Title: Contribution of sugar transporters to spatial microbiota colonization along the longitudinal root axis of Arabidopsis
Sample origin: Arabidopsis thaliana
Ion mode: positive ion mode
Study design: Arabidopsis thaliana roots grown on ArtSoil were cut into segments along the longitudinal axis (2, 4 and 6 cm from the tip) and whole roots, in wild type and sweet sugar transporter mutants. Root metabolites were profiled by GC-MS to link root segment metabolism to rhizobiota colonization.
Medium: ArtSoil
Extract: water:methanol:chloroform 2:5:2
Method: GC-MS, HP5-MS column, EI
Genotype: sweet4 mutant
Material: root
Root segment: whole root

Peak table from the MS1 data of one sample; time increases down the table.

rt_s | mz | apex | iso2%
1244 | 295.1 | 9.3e3 | -
1244 | 503.1 | 8.9e3 | -
1244 | 431.1 | 7.7e3 | 21
1244 | 504.1 | 5.2e3 | -
1244 | 369.1 | 5.2e3 | 30
1244 | 343.0 | 2.7e3 | -
1244 | 265.0 | 2.7e3 | -
1244 | 297.0 | 2.3e3 | -
1245 | 296.1 | 3.6e3 | -
1245 | 401.0 | 3.1e3 | -
1251 | 271.0 | 2.1e3 | -
1251 | 204.1 | 1.1e4 | -
1251 | 361.1 | 7.1e3 | 21
1256 | 169.0 | 9.8e3 | 14
1256 | 315.1 | 5.6e3 | 21
1256 | 196.0 | 5.3e3 | -
1256 | 271.1 | 4.5e3 | -
1256 | 243.1 | 5.2e3 | -
1256 | 229.0 | 2.1e3 | -
1260 | 361.2 | 1.4e4 | 19
1260 | 312.1 | 5.5e3 | -
1260 | 243.1 | 4.0e3 | -
1260 | 225.0 | 2.8e3 | -
1260 | 313.0 | 2.3e3 | -
1260 | 297.1 | 2.1e3 | -
1260 | 271.1 | 3.7e3 | -
1263 | 204.1 | 1.3e4 | -
1263 | 230.0 | 2.3e3 | -
1263 | 169.0 | 7.8e3 | -
1263 | 315.1 | 6.5e3 | 23
1263 | 257.1 | 2.8e3 | -
1263 | 211.0 | 2.2e3 | -
1263 | 299.1 | 1.2e4 | 14
1263 | 352.1 | 4.0e3 | 16
1263 | 241.0 | 3.1e3 | -
1263 | 258.0 | 2.1e3 | -
1267 | 95.1 | 5.0e3 | -
1267 | 201.1 | 1.3e4 | -
1267 | 111.1 | 8.0e3 | -
1267 | 247.1 | 7.4e3 | -
1267 | 71.1 | 7.0e3 | -
1267 | 83.1 | 6.8e3 | -
1267 | 97.1 | 6.6e3 | -
1267 | 145.0 | 5.4e3 | -
1267 | 98.1 | 5.3e3 | -
1267 | 159.0 | 4.5e3 | -
1267 | 70.1 | 3.9e3 | -
1267 | 112.1 | 3.9e3 | -
1267 | 139.1 | 3.6e3 | -
1267 | 132.0 | 3.6e3 | -
1267 | 84.0 | 3.2e3 | -
1267 | 246.1 | 3.1e3 | -
1267 | 157.0 | 3.1e3 | -
1267 | 82.0 | 3.1e3 | -
1267 | 231.1 | 2.9e3 | -
1267 | 109.1 | 2.9e3 | -
1267 | 123.1 | 2.7e3 | -
1267 | 170.1 | 2.5e3 | -
1267 | 341.2 | 9.5e3 | -
1267 | 357.3 | 7.7e3 | -
1267 | 213.1 | 6.6e3 | -
1267 | 143.0 | 3.9e3 | -
1267 | 113.1 | 3.3e3 | -
1267 | 229.1 | 3.1e3 | -
1267 | 156.0 | 3.1e3 | -
1267 | 325.2 | 2.8e3 | -
1267 | 497.4 | 2.8e3 | -
1267 | 395.4 | 2.6e3 | 15
1267 | 215.1 | 2.5e3 | -
1267 | 228.1 | 2.4e3 | -
1267 | 172.0 | 2.2e3 | -
1267 | 173.0 | 2.2e3 | -
1267 | 185.0 | 2.1e3 | -
1271 | 146.1 | 2.1e3 | -
1271 | 70.1 | 5.1e3 | -
1271 | 172.0 | 4.3e3 | -
1272 | 201.1 | 1.6e4 | -
1272 | 83.1 | 8.7e3 | -
1272 | 71.1 | 8.7e3 | -
1272 | 97.1 | 8.5e3 | -
1272 | 247.1 | 7.6e3 | -
1272 | 85.1 | 7.4e3 | -
1272 | 159.1 | 6.8e3 | 16
1272 | 98.1 | 6.2e3 | -
1272 | 95.1 | 5.8e3 | -
1272 | 231.1 | 5.5e3 | -
1272 | 229.1 | 5.2e3 | -
1272 | 139.1 | 5.2e3 | -
1272 | 143.0 | 5.1e3 | -
1272 | 113.1 | 4.9e3 | -
1272 | 84.1 | 4.8e3 | -
1272 | 246.1 | 4.7e3 | -
1272 | 91.0 | 4.7e3 | -
1272 | 266.2 | 3.7e3 | -
1272 | 171.1 | 3.4e3 | -
1272 | 154.1 | 3.3e3 | -
1272 | 123.1 | 3.2e3 | -
1272 | 170.1 | 3.2e3 | -
1272 | 215.1 | 3.1e3 | -
1272 | 249.1 | 2.9e3 | -
